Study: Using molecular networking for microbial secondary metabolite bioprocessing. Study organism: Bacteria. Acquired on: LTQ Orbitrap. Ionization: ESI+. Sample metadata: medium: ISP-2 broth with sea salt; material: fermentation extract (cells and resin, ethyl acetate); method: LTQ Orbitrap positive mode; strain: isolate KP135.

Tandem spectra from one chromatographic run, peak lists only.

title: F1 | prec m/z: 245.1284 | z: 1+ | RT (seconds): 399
m/z (Th)	RelativeIntensity %
62.9201	2
86.0964	4
107.8458	2
120.0807	37
142.1229	2
169.1201	2
171.1012	3
177.0538	5
188.1271	4
188.7890	3
193.9663	3
198.0915	3
198.1125	4
199.1851	3
204.1982	5
215.1178	9
216.1208	68
217.1331	100
218.1366	10
227.1260	4
227.1643	3
228.1022	3
//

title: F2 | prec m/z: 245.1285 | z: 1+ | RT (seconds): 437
m/z (Th)	RelativeIntensity %
70.0652	4
120.0808	68
131.0491	4
172.1118	1
200.1069	5
217.1332	100
217.2727	1
218.1365	2
228.1017	2
//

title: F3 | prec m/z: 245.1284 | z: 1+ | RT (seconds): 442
m/z (Th)	RelativeIntensity %
70.0652	5
120.0808	72
131.0492	4
172.1124	1
200.1069	5
217.1332	100
217.2726	1
228.1018	2
245.1285	2
//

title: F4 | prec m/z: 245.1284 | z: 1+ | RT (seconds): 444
m/z (Th)	RelativeIntensity %
70.0652	4
120.0808	71
131.0492	5
172.1121	1
200.1069	5
216.8074	1
217.1332	100
217.2737	1
218.1366	2
228.1017	3
//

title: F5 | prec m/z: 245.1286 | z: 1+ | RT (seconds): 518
m/z (Th)	RelativeIntensity %
63.9870	2
70.0651	3
71.9643	2
86.0872	2
103.9500	2
107.0831	2
120.0807	62
121.0845	5
179.0202	3
189.1108	5
198.0913	3
199.2005	3
200.1066	7
203.8433	2
217.1333	100
218.1364	8
226.1815	3
227.0696	8
227.1275	4
//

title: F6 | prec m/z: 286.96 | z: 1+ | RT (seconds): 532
m/z (Th)	RelativeIntensity %
98.9842	2
124.9998	13
130.0652	4
160.9764	10
162.9733	5
186.9919	19
188.9891	10
222.9685	40
223.9720	5
224.9655	69
226.0859	12
227.0891	1
241.1543	1
250.9811	2
254.0809	32
255.0844	4
258.1120	100
258.2940	1
259.1155	12
268.1161	1
273.8178	4
//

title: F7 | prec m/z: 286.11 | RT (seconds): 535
m/z (Th)	RelativeIntensity %
98.9843	2
125.0000	16
130.0654	1
160.9766	16
162.9735	1
172.0968	1
186.9922	28
188.9890	2
222.9686	100
223.1141	1
223.9720	3
224.9658	21
226.0862	5
248.9841	2
254.0811	13
258.1124	44
267.1126	3
//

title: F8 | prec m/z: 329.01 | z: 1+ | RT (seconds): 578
m/z (Th)	RelativeIntensity %
95.9627	1
98.9843	13
107.1066	1
174.9922	32
176.9893	15
204.2092	2
251.0001	55
252.0037	6
252.1026	1
252.9971	100
253.8963	1
264.1047	2
265.9577	1
273.8181	11
274.1679	1
304.9833	1
311.1842	2
311.2261	1
//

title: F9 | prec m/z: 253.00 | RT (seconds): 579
m/z (Th)	RelativeIntensity %
64.0580	4
98.9843	100
103.0340	4
103.8653	5
109.9263	4
123.9037	4
174.9922	55
176.9892	57
184.9473	4
199.1951	6
203.8359	4
204.2087	9
219.9812	4
227.0638	5
235.0620	4
//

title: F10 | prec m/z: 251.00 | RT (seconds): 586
m/z (Th)	RelativeIntensity %
73.9228	2
77.0320	2
84.0289	2
85.0378	3
98.9844	81
106.1026	2
115.9643	2
117.8403	2
118.0452	2
139.8440	2
174.9923	100
195.8667	3
237.0967	2
241.2494	2
//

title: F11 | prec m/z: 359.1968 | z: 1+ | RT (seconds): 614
m/z (Th)	RelativeIntensity %
165.1389	1
168.0907	1
194.0684	2
194.1171	2
199.1219	1
200.1280	2
211.0122	1
211.1442	100
212.0794	1
212.1474	11
213.1118	2
222.1124	7
245.1284	26
246.1315	4
257.1282	3
268.1412	3
273.8182	10
284.0787	2
313.1911	21
314.1946	4
329.2980	1
329.3270	1
//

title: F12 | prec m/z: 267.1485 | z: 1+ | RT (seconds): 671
m/z (Th)	RelativeIntensity %
71.0923	1
90.0961	1
120.0808	99
125.9526	1
130.0652	12
199.2118	2
222.1275	100
222.2740	1
223.1311	2
231.9216	1
250.1209	1
252.0618	1
264.1063	2
//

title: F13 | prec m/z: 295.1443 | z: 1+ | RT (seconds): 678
m/z (Th)	RelativeIntensity %
120.0809	38
121.0843	2
222.1279	2
250.1228	8
267.1490	100
268.1526	11
273.8185	1
//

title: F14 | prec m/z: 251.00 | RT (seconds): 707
m/z (Th)	RelativeIntensity %
55.9936	2
68.9835	2
73.0236	2
78.0162	2
82.9364	2
96.0487	2
98.9842	72
123.9259	2
127.0441	2
130.9972	2
153.1563	3
171.0303	2
173.8730	2
174.9921	100
175.9129	3
215.0521	2
224.1048	2
238.1993	2
//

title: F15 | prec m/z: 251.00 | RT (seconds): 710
m/z (Th)	RelativeIntensity %
73.0420	2
82.9142	2
98.9842	69
99.0446	3
104.0599	2
116.9950	3
123.8923	2
134.8578	2
155.9173	2
158.2006	2
174.9921	100
199.2010	3
247.1146	2
//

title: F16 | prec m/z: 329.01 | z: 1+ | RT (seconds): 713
m/z (Th)	RelativeIntensity %
98.9843	13
128.1344	1
143.0567	1
148.0162	1
174.9922	34
176.9891	14
204.2097	1
251.0000	51
252.0034	5
252.1238	2
252.9970	100
265.7715	1
265.8845	1
273.8184	10
284.0784	2
294.3381	1
311.2221	1
318.6884	1
//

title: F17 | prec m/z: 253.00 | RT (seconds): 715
m/z (Th)	RelativeIntensity %
74.0158	3
82.9496	3
95.0713	4
98.9842	100
107.8939	4
108.0957	5
139.0422	4
154.0744	4
155.1443	4
174.9920	60
175.1763	4
176.9890	61
195.9939	4
199.2144	5
204.2063	8
219.2387	4
230.8020	5
244.0234	4
//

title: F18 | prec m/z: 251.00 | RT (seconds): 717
m/z (Th)	RelativeIntensity %
58.0271	2
62.0416	3
62.0951	2
98.9843	77
99.9774	3
117.0405	3
150.9025	2
163.1804	2
165.0611	2
174.9921	100
185.0060	2
199.2065	3
201.0333	2
204.2062	4
244.9494	2
//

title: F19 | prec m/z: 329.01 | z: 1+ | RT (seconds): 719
m/z (Th)	RelativeIntensity %
98.9842	14
99.0521	1
131.9724	1
174.9920	31
176.9891	14
190.9851	1
199.2045	2
204.2128	2
205.0740	1
236.1742	1
250.9999	55
252.0034	7
252.1168	2
252.9968	100
264.1033	2
273.8182	11
281.8256	1
284.0775	1
293.2108	2
310.2361	2
321.2309	1
//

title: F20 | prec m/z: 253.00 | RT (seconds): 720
m/z (Th)	RelativeIntensity %
59.0611	4
65.0064	5
83.0192	4
97.9643	4
98.9842	100
99.1316	4
107.9193	4
168.0470	5
174.9920	73
175.8418	4
175.9967	5
176.9890	60
204.2094	9
240.0127	5
//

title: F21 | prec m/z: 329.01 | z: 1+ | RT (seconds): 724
m/z (Th)	RelativeIntensity %
98.9843	13
115.9460	1
174.9922	33
176.9892	14
187.2042	1
199.2087	2
225.7725	1
227.8868	1
251.0001	55
252.0037	7
252.1247	1
252.9971	100
265.8960	1
272.0507	2
272.7080	1
272.7402	1
273.0528	2
273.8185	3
284.0784	2
290.2378	1
311.1391	2
311.2222	1
//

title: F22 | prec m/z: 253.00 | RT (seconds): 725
m/z (Th)	RelativeIntensity %
63.0302	4
64.0603	4
81.0130	4
96.9462	5
98.9843	100
106.8580	4
128.0394	4
136.9219	4
174.9922	71
176.9892	58
185.0138	4
204.2115	6
216.9211	4
//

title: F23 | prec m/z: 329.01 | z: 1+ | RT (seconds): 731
m/z (Th)	RelativeIntensity %
98.9843	14
122.9166	1
132.9972	1
138.8713	1
153.9200	1
173.9355	1
174.9921	31
176.9891	16
199.2063	2
210.9166	1
241.7653	1
250.9999	55
252.0031	7
252.1206	2
252.9970	100
263.2251	1
265.8105	1
273.8182	12
284.0785	2
301.1557	1
311.2234	2
321.3523	1
//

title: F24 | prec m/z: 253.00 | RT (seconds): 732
m/z (Th)	RelativeIntensity %
76.0449	4
94.1271	4
98.9843	100
99.9654	4
104.1290	5
127.8501	5
174.9922	74
175.0552	4
175.9948	7
176.9891	71
178.9874	4
199.2056	9
205.7815	5
242.1267	5
244.7692	4
//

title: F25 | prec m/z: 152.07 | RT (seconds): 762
m/z (Th)	RelativeIntensity %
51.0572	1
65.0971	2
73.0614	2
89.0598	4
100.0266	2
108.0807	4
114.8560	2
117.1501	2
120.0444	37
124.0148	2
124.0757	100
133.0857	5
138.0550	20
152.0704	5
//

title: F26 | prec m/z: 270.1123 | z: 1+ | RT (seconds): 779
m/z (Th)	RelativeIntensity %
210.0911	12
238.0859	29
242.1170	100
242.2803	1
//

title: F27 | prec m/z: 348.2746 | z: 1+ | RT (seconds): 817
m/z (Th)	RelativeIntensity %
109.1007	5
119.0849	1
133.1005	2
135.1162	3
137.0954	1
149.1317	6
155.1058	31
159.1161	4
173.1162	35
177.1264	6
213.1472	100
277.2145	14
295.2248	62
313.2354	10
330.2620	3
//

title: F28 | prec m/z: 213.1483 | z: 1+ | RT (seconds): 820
m/z (Th)	RelativeIntensity %
67.0537	6
81.0693	12
85.0642	3
93.0692	7
95.0848	6
97.0640	4
99.0797	3
107.0848	3
111.0796	5
117.0688	5
121.1002	3
125.9851	3
131.0844	3
133.1001	17
135.1158	28
149.0957	3
149.1312	100
153.0900	4
159.1155	64
177.1258	84
185.1631	3
213.1466	75
//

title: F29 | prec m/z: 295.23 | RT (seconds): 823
m/z (Th)	RelativeIntensity %
88.0793	2
91.0503	2
94.9953	2
149.1327	2
160.1818	2
166.9755	2
177.8638	2
186.0946	2
199.2001	2
204.2114	2
227.8897	2
241.1950	2
241.9948	2
252.1116	3
259.2053	6
264.1042	3
271.1293	2
273.8179	20
277.2159	100
284.0779	3
//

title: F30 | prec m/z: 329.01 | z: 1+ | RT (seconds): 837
m/z (Th)	RelativeIntensity %
98.9842	13
109.9999	1
112.0493	1
171.9465	1
174.9920	35
176.9890	16
188.9934	1
199.2000	2
227.2206	1
250.9998	53
251.1353	1
252.0034	6
252.1132	2
252.9968	100
264.1035	2
273.8182	12
283.0596	72
284.0781	3
293.2104	8
295.0122	2
311.0544	11
311.2212	4
//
